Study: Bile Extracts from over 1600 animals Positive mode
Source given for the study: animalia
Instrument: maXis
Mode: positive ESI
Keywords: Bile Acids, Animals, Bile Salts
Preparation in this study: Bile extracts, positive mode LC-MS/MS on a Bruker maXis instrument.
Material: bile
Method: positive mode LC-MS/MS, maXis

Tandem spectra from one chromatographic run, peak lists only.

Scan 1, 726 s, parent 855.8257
* (158.971 : 13)
* (174.960 : 7)
* (216.935 : 5)
* (226.953 : 100)
* (227.964 : 5)
* (243.949 : 25)
* (294.943 : 12)
* (308.963 : 5)
* (311.017 : 5)
* (311.927 : 10)
* (362.921 : 13)
* (378.915 : 5)
* (379.921 : 10)
* (430.895 : 5)
* (430.924 : 7)
* (447.910 : 8)
* (498.896 : 7)
* (514.886 : 7)

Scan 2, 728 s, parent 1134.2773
* (158.966 : 4)
* (216.920 : 3)
* (226.951 : 17)
* (240.101 : 3)
* (241.100 : 2)
* (294.945 : 3)
* (299.062 : 3)
* (352.908 : 2)
* (355.073 : 4)
* (356.048 : 2)
* (357.043 : 3)
* (362.930 : 5)
* (420.887 : 4)
* (430.096 : 3)
* (430.921 : 2)
* (431.088 : 3)
* (692.825 : 2)
* (1134.279 : 100)

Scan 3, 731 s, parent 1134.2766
* (158.970 : 2)
* (226.953 : 6)
* (227.961 : 1)
* (294.945 : 1)
* (355.063 : 1)
* (362.926 : 1)
* (385.893 : 1)
* (430.905 : 1)
* (447.889 : 1)
* (453.876 : 1)
* (488.886 : 1)
* (524.825 : 1)
* (556.865 : 1)
* (660.808 : 1)
* (728.803 : 1)
* (1132.665 : 1)
* (1132.716 : 1)
* (1134.279 : 100)

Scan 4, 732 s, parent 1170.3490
* (158.968 : 13)
* (200.943 : 9)
* (216.929 : 6)
* (226.914 : 8)
* (226.954 : 100)
* (227.949 : 10)
* (294.946 : 9)
* (352.876 : 9)
* (362.927 : 24)
* (420.884 : 15)
* (430.904 : 14)
* (488.858 : 11)
* (498.901 : 10)
* (558.824 : 7)
* (566.879 : 8)
* (624.813 : 11)
* (692.833 : 20)
* (833.661 : 7)

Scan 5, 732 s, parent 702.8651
* (158.969 : 21)
* (226.954 : 100)
* (227.958 : 3)
* (294.934 : 4)
* (362.923 : 11)
* (430.913 : 3)

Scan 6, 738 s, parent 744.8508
* (158.967 : 10)
* (184.059 : 5)
* (184.084 : 14)
* (190.974 : 5)
* (200.955 : 100)
* (201.943 : 4)
* (226.952 : 30)
* (227.949 : 5)
* (270.982 : 4)
* (306.879 : 4)
* (336.929 : 31)
* (362.935 : 6)
* (378.873 : 4)
* (378.923 : 6)
* (404.826 : 6)
* (404.904 : 6)
* (470.858 : 4)
* (472.896 : 8)

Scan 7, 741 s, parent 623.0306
* (269.938 : 6)
* (287.939 : 7)
* (289.941 : 10)
* (331.960 : 15)
* (351.959 : 17)
* (393.967 : 19)
* (413.972 : 19)
* (415.977 : 15)
* (455.984 : 19)
* (457.977 : 6)
* (475.993 : 21)
* (477.987 : 43)
* (494.001 : 6)
* (540.006 : 100)
* (541.008 : 10)
* (558.016 : 28)
* (559.013 : 6)
* (623.032 : 81)

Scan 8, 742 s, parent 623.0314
* (269.936 : 6)
* (287.941 : 6)
* (289.939 : 8)
* (290.931 : 6)
* (291.936 : 6)
* (331.939 : 10)
* (351.957 : 7)
* (393.972 : 24)
* (413.975 : 19)
* (415.972 : 17)
* (455.985 : 18)
* (457.979 : 9)
* (475.997 : 20)
* (477.991 : 40)
* (540.003 : 99)
* (541.011 : 14)
* (558.019 : 28)
* (623.037 : 100)

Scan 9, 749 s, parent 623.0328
* (125.997 : 6)
* (269.939 : 5)
* (289.945 : 9)
* (329.957 : 5)
* (331.954 : 12)
* (351.960 : 8)
* (353.953 : 5)
* (393.970 : 21)
* (413.977 : 14)
* (415.974 : 14)
* (455.988 : 21)
* (457.983 : 10)
* (475.993 : 26)
* (477.989 : 39)
* (540.005 : 100)
* (541.011 : 13)
* (558.018 : 36)
* (623.030 : 96)

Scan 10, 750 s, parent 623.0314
* (289.942 : 8)
* (290.924 : 6)
* (331.954 : 10)
* (351.957 : 10)
* (353.950 : 5)
* (393.971 : 25)
* (413.975 : 17)
* (415.975 : 17)
* (455.984 : 21)
* (457.977 : 6)
* (475.995 : 22)
* (477.993 : 40)
* (478.986 : 6)
* (540.005 : 100)
* (541.002 : 12)
* (558.018 : 33)
* (559.018 : 7)
* (623.034 : 96)

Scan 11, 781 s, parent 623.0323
* (289.946 : 8)
* (331.955 : 13)
* (333.949 : 5)
* (351.959 : 12)
* (353.953 : 6)
* (393.969 : 22)
* (413.977 : 16)
* (415.975 : 18)
* (455.986 : 20)
* (457.984 : 7)
* (475.993 : 24)
* (477.991 : 39)
* (478.986 : 5)
* (540.007 : 100)
* (541.007 : 12)
* (558.012 : 35)
* (559.021 : 5)
* (623.034 : 97)

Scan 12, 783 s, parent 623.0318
* (287.947 : 6)
* (289.944 : 8)
* (290.928 : 5)
* (331.954 : 14)
* (351.963 : 10)
* (353.954 : 7)
* (393.971 : 23)
* (395.968 : 5)
* (413.976 : 16)
* (415.972 : 16)
* (455.988 : 23)
* (457.980 : 8)
* (475.995 : 21)
* (477.991 : 38)
* (540.006 : 100)
* (541.008 : 11)
* (558.017 : 33)
* (623.031 : 93)

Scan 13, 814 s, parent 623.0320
* (287.949 : 6)
* (289.944 : 7)
* (290.926 : 5)
* (331.954 : 14)
* (351.956 : 10)
* (353.957 : 6)
* (373.965 : 5)
* (393.969 : 22)
* (413.975 : 16)
* (415.972 : 15)
* (455.987 : 21)
* (457.987 : 7)
* (475.994 : 24)
* (477.989 : 41)
* (540.006 : 100)
* (541.010 : 14)
* (558.015 : 34)
* (623.030 : 90)

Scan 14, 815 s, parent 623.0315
* (287.951 : 6)
* (289.945 : 8)
* (291.937 : 5)
* (329.960 : 5)
* (331.953 : 12)
* (351.960 : 9)
* (393.970 : 23)
* (395.965 : 6)
* (413.975 : 14)
* (415.973 : 17)
* (455.987 : 22)
* (457.983 : 8)
* (475.994 : 20)
* (477.990 : 39)
* (540.006 : 100)
* (541.009 : 14)
* (558.017 : 35)
* (623.032 : 88)

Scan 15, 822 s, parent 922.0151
* (262.071 : 5)
* (280.994 : 6)
* (301.148 : 9)
* (602.027 : 6)
* (621.937 : 6)
* (922.011 : 100)

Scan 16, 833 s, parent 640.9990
* (517.957 : 18)
* (581.991 : 19)
* (602.033 : 100)
* (603.005 : 17)
